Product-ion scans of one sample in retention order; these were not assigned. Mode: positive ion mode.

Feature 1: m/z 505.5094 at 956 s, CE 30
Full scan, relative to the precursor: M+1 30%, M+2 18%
strong (>30%): 505.508
medium (5-30%): 69.045
weak (<5%): 58.056 83.954 171.187 217.033 236.835 326.298 482.046 501.328

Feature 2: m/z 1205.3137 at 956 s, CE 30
strong (>30%): 91.058 167.055 285.009 286.009 299.061 355.069 356.070 359.028 360.028
medium (5-30%): 149.045 223.063 225.043 239.094 268.977 281.051 300.061 308.707 341.018 393.050 429.087 430.087 703.530

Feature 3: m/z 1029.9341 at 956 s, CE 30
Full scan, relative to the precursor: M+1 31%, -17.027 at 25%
strong (>30%): 384.325 385.329 401.351
medium (5-30%): 135.870 200.932 214.274 253.935 370.803 379.858 402.355 600.664 625.063 703.525

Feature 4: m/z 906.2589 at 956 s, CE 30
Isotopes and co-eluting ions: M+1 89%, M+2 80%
strong (>30%): 73.047 91.058 167.055 225.042 239.094 285.009 299.061 355.069 359.028
medium (5-30%): 114.073 149.045 221.084 227.022 281.050 341.017 344.976 415.036 418.994 429.088
weak (<5%): 400.984

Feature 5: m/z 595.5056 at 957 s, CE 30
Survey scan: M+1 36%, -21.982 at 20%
strong (>30%): 69.045 210.080
medium (5-30%): 109.905 116.993 210.032 210.044 210.055 210.065 210.092 210.114 214.272 327.895 393.253 577.509

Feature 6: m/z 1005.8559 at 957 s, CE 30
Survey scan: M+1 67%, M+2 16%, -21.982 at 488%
strong (>30%): 705.590 1005.854
medium (5-30%): 211.152 211.163
weak (<5%): 79.890 128.882 167.194 202.095 234.902 237.249 258.324 314.930 360.676 362.705 368.207 448.664 630.064 705.658 799.077 852.380 872.333 900.103

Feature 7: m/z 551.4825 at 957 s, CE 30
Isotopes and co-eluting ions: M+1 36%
strong (>30%): 69.045 85.991 93.037 168.214 186.806 206.160 383.141 439.202 551.484

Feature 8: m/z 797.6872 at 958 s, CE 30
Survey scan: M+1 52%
strong (>30%): 97.076
weak (<5%): 213.031

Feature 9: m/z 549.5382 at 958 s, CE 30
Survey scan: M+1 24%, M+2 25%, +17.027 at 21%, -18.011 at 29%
strong (>30%): 69.045 210.231 210.247 549.532
medium (5-30%): 64.015 65.037 66.997 75.027 77.074 93.037 126.931 139.008 143.063 188.079 194.055 210.209 210.220 210.257 214.272 305.986

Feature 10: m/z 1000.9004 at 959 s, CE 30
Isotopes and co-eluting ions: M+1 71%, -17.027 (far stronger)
strong (>30%): 211.783 384.325
medium (5-30%): 90.965 105.070 112.098 144.148 146.018 211.773 211.798 268.061 392.966 401.352 457.444 573.918 586.731

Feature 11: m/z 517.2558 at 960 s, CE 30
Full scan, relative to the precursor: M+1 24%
strong (>30%): 517.255
medium (5-30%): 147.923 253.910 262.948 309.170 339.709 348.725 435.946

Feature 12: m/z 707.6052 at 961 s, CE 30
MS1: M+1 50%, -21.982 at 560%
strong (>30%): 707.604
weak (<5%): 55.961 69.045 312.822 325.754 372.219 581.528

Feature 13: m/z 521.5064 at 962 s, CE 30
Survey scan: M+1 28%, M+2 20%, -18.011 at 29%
strong (>30%): 69.045 93.037 521.506
medium (5-30%): 75.027 85.102 95.031 126.163 143.064 150.893 171.923 187.899 214.269 232.895 313.055 322.382 333.147 432.885 482.709 491.957

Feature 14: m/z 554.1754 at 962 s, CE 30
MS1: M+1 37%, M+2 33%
strong (>30%): 210.003
medium (5-30%): 50.073 76.037 91.058 126.034 140.903 162.170 167.197 186.792 223.063 285.008 299.062 348.100 355.070 362.133

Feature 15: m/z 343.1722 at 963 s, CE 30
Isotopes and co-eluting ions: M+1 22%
strong (>30%): 105.034 163.075 211.861 241.068 343.172
medium (5-30%): 82.919 211.094 211.876 240.232 241.814 283.115 301.124

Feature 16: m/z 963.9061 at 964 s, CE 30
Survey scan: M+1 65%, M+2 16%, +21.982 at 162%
strong (>30%): 100.112 381.383
medium (5-30%): 210.069 210.081 364.356 645.628
weak (<5%): 210.062

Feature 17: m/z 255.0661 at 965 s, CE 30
strong (>30%): 177.008 255.066
medium (5-30%): 121.966 123.964 125.087 187.901

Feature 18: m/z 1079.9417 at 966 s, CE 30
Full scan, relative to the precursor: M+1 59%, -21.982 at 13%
strong (>30%): 97.076
weak (<5%): 704.902 704.966

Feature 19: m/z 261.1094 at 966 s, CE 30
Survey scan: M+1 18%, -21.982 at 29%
strong (>30%): 261.109
medium (5-30%): 54.901 155.070 157.037 161.892 161.900 173.081 240.170

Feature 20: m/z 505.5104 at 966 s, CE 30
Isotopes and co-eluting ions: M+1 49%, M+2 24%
strong (>30%): 505.508
medium (5-30%): 69.045 211.201 211.213
weak (<5%): 50.068 59.957 162.074 185.009 398.278 402.088 466.566

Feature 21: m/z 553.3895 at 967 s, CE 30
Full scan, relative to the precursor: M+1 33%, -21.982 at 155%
strong (>30%): 210.227
medium (5-30%): 60.921 63.981 64.080 71.086 87.863 130.089 156.812 210.180 210.203 210.213 210.240 214.274 232.785 257.297 313.181 351.858

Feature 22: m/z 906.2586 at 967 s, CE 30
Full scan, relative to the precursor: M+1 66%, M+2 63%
strong (>30%): 73.047 91.058 149.045 167.055 225.043 239.094 285.009 299.061 355.069 359.027 702.927
medium (5-30%): 154.198 161.858 161.867 221.084 243.726 281.051 341.017 702.993 723.921 752.605 820.574

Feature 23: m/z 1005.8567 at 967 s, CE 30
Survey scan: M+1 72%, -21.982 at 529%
strong (>30%): 705.589 1005.854
medium (5-30%): 211.150 211.162
weak (<5%): 94.870 445.109 456.176

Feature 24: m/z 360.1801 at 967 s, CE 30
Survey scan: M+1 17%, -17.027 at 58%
strong (>30%): 163.075 210.246
medium (5-30%): 105.034 161.865 210.234 227.076 310.073

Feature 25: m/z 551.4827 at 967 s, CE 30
strong (>30%): 57.071 69.045 81.070 93.037 439.202
medium (5-30%): 77.873 277.224

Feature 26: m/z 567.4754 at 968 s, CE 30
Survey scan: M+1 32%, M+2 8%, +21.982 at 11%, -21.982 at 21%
strong (>30%): 210.220 567.479
medium (5-30%): 69.045 99.064 289.262 420.812 436.463 549.484 553.566

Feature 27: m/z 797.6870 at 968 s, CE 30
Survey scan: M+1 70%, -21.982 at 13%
strong (>30%): 97.076
medium (5-30%): 213.037

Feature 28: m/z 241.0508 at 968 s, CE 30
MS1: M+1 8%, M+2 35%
strong (>30%): 177.008 241.051
medium (5-30%): 70.914 162.993 214.272

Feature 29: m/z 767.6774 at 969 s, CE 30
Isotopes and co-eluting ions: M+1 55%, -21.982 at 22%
strong (>30%): 83.061
medium (5-30%): 213.914 386.341
weak (<5%): 213.926 264.268 384.326

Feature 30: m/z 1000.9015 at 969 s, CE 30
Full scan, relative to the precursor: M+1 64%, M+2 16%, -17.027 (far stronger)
strong (>30%): 211.780 384.325
medium (5-30%): 114.099 183.180 186.933 250.025 289.922 401.351 523.785 921.430

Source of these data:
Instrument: Thermo Q Exactive HF-X Orbitrap
Run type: pooled QC
Method: reversed phase C30, polarity switching
Sample: sec fraction: QC Pool; chromatography: Reversed phase; Thermo Accucore C30 (150 x 2.1 mm, 2.6 µm); sample source: Plasma VLDL Fraction
Study: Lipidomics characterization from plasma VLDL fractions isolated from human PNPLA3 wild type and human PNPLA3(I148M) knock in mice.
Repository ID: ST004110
